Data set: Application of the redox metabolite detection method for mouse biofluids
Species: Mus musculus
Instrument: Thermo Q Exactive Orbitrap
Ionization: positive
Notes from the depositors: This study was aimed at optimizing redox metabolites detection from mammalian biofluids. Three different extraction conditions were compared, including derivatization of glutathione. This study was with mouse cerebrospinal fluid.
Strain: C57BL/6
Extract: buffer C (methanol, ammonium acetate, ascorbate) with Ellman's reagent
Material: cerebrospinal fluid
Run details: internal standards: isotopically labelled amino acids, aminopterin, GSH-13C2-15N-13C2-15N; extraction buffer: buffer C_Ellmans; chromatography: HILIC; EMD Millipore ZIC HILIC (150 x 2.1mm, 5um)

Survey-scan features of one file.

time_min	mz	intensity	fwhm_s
6.74	236.113	1.9e4	11
6.77	267.058	4.3e4	20
6.77	186.076	3.7e4	41
6.77	154.134	2.5e4	17
6.77	464.143	2.1e4	27
6.77	336.105	1.9e4	12
6.79	227.086	8.8e4	21
6.79	367.143	6.8e4	20
6.79	214.253	3.3e4	84
6.79	136.039	3.0e4	20
6.79	153.127	2.3e4	12
6.79	128.071	2.1e4	17
6.79	510.311	2.0e4	14
6.79	127.086	1.9e4	20
6.82	152.057	1.1e5	21
6.82	240.180	2.6e4	33
6.82	439.381	2.3e4	57
6.82	230.175	2.2e4	9
6.84	408.272	6.6e4	161
6.84	346.310	2.9e4	24
6.84	361.222	2.7e4	24
6.84	278.247	2.2e4	8
6.84	136.076	2.1e4	7
6.84	174.112	1.9e4	12
6.87	144.138	6.3e4	164
6.87	147.076	3.1e4	21
6.87	280.162	2.8e4	21
6.87	317.149	2.7e4	42
6.87	150.128	2.2e4	32
6.87	335.033	2.1e4	11
6.89	207.062	4.6e4	17
6.89	160.097	3.6e4	17
6.89	378.996	3.1e4	13
6.89	217.082	2.8e4	26
6.89	332.005	2.6e4	42
6.89	188.129	2.5e4	15
6.89	329.159	2.2e4	23
6.89	106.086	2.2e4	9
6.92	244.079	8.7e4	38
6.92	588.446	4.2e4	75
6.92	148.097	4.0e4	66
6.92	183.102	3.0e4	209
6.92	118.050	2.6e4	23
6.94	257.074	7.1e4	20
6.94	157.170	3.5e4	150
6.94	127.050	3.1e4	21
6.94	128.034	2.8e4	41
6.94	425.364	2.7e4	17
6.94	173.119	2.6e4	11
6.94	247.226	2.5e4	33
6.94	175.112	2.4e4	12
6.94	223.063	2.1e4	17
6.97	181.122	2.7e4	41
6.97	305.303	2.7e4	87
6.97	288.253	2.3e4	9
6.97	473.102	2.3e4	32
6.97	227.175	1.9e4	16
6.99	665.465	3.2e4	126
6.99	333.299	3.1e4	60
6.99	220.182	3.0e4	105
6.99	314.146	2.3e4	65
6.99	234.149	2.3e4	26
7.02	203.139	1.1e5	18
7.02	130.086	6.0e4	45
7.02	364.136	4.4e4	72
7.02	293.134	3.9e4	21
7.02	600.467	2.7e4	41
7.02	388.342	2.2e4	17
7.02	377.326	2.1e4	14
7.02	372.318	1.9e4	11
7.04	415.211	6.7e4	92
7.04	120.065	5.5e4	23
7.04	196.980	5.1e4	57
7.04	126.055	4.2e4	79
7.04	432.237	3.9e4	192
7.04	186.149	3.9e4	271
7.04	175.071	3.8e4	15
7.04	248.076	3.6e4	33
7.04	236.113	2.7e4	14
7.04	172.141	2.6e4	72
7.04	100.024	2.3e4	11
7.04	356.221	2.3e4	20
7.04	417.376	2.2e4	11
7.04	273.048	2.2e4	11
7.04	425.287	2.2e4	17
7.04	207.017	2.1e4	20
7.04	158.045	2.0e4	11
7.07	117.102	4.5e4	264
7.07	240.109	3.8e4	26
7.07	158.190	2.9e4	23
7.07	116.107	2.6e4	23
7.07	217.107	2.6e4	35
7.07	169.086	2.5e4	15
7.07	527.434	2.0e4	6
7.09	129.102	1.0e5	20
7.09	280.104	2.9e4	38
7.09	197.053	2.6e4	11
7.09	150.121	1.9e4	15
7.12	72.081	9.4e4	21
7.12	166.097	5.5e4	189
